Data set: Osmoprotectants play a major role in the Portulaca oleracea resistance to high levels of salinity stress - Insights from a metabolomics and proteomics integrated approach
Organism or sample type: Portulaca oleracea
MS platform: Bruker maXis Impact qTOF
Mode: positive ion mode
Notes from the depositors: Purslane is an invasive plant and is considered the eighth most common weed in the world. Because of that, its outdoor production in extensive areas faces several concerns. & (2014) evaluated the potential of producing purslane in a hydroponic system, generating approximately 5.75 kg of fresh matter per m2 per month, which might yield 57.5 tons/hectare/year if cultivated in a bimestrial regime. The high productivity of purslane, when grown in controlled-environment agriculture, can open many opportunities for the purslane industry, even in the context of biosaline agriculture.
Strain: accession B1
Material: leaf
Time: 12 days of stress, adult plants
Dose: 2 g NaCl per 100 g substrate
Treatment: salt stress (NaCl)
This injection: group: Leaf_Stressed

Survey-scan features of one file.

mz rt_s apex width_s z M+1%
946.6 51 2.2e3 2 - -
878.6 51 1.9e3 2 - -
930.6 51 1.8e3 1 - -
932.6 51 1.5e3 1 - -
530.8 51 1.4e3 2 - -
360.8 51 2.3e3 2 - -
175.1 53 1.7e3 2 - -
147.0 53 2.5e3 3 - -
142.0 53 1.7e3 2 - -
179.0 54 2.9e3 4 - -
197.0 55 1.3e3 5 - -
172.0 55 1.2e3 2 - -
373.0 55 3.2e3 3 - -
106.0 55 3.1e3 3 - -
133.1 55 2.1e3 1 - -
123.6 55 2.0e3 2 - -
267.1 55 3.1e3 1 - -
468.1 56 2.5e3 1 - -
90.1 56 2.0e3 3 - -
243.0 56 1.8e3 2 - -
117.0 57 2.0e3 3 - -
305.1 57 1.8e3 6 - -
223.1 58 2.6e3 6 - -
253.1 58 1.6e3 2 - -
120.1 58 2.5e3 3 - -
328.1 59 2.3e3 3 - -
220.0 59 2.9e3 3 - -
203.0 59 1.8e3 3 - -
266.0 59 1.6e3 4 - -
187.0 60 3.2e3 3 - -
540.0 60 2.0e3 3 - -
134.1 60 1.3e3 1 - -
428.1 60 2.4e3 4 - -
389.2 60 2.2e3 2 - -
97.0 60 2.1e3 6 - -
233.0 60 1.7e3 5 - -
113.1 60 1.3e3 2 - -
99.0 61 2.9e3 3 - -
358.1 61 2.1e3 4 - -
165.0 61 1.7e3 2 - -
532.1 61 2.5e3 3 - -
443.1 61 2.0e3 2 - -
560.2 61 1.6e3 2 - -
198.1 61 2.8e3 5 - -
228.1 61 2.1e3 3 - -
428.0 61 2.0e3 5 - -
175.0 61 1.8e3 3 - -
474.0 61 1.7e3 2 - -
157.0 61 1.5e3 5 - -
173.0 62 2.9e3 4 - -
130.6 62 2.4e3 2 - -
153.1 62 2.1e3 3 - -
101.0 62 1.7e3 2 - -
260.2 62 2.1e3 3 - -
360.1 63 1.3e3 5 - -
204.1 63 1.8e3 2 - -
222.1 64 1.6e3 2 - -
262.0 65 2.0e3 6 - -
325.1 65 1.9e3 6 - -
357.1 65 1.6e3 3 - -
240.1 66 2.5e3 4 - -
152.1 66 2.1e3 2 - -
263.0 66 1.5e3 1 - -
160.1 67 1.6e3 1 - -
207.0 68 2.6e3 12 - -
560.2 68 2.3e3 3 - -
143.1 68 1.6e3 2 - -
264.0 68 1.2e3 2 - -
204.1 69 1.7e3 5 - -
263.0 70 1.3e3 2 - -
161.0 70 1.9e3 6 - -
157.0 70 1.5e3 5 - -
302.1 71 2.2e3 2 - -
198.1 71 2.1e3 3 - -
738.2 71 2.0e3 3 - -
315.1 72 3.0e3 3 - -
85.0 72 2.8e3 2 - -
259.1 72 2.6e3 3 - -
187.1 72 2.0e3 2 - -
608.2 72 1.4e3 2 - -
343.1 72 2.6e3 3 - -
180.1 72 2.3e3 3 - -
97.0 72 1.9e3 3 - -
307.1 72 1.7e3 4 - -
95.1 73 1.6e3 2 - -
396.0 73 3.0e3 12 - -
381.1 73 2.1e3 13 - -
332.2 73 1.8e3 3 - -
142.0 74 1.4e3 5 - -
210.1 76 3.0e3 8 - -
142.0 79 1.4e3 4 - -
127.0 80 2.0e3 5 - -
702.3 81 1.4e3 2 - -
289.1 81 1.4e3 3 - -
180.1 82 1.4e3 2 - -
262.0 83 1.3e3 2 - -
119.1 83 1.3e3 9 - -
217.1 84 1.9e3 2 - -
149.0 86 2.3e3 159 - -
247.0 86 1.3e3 3 - -
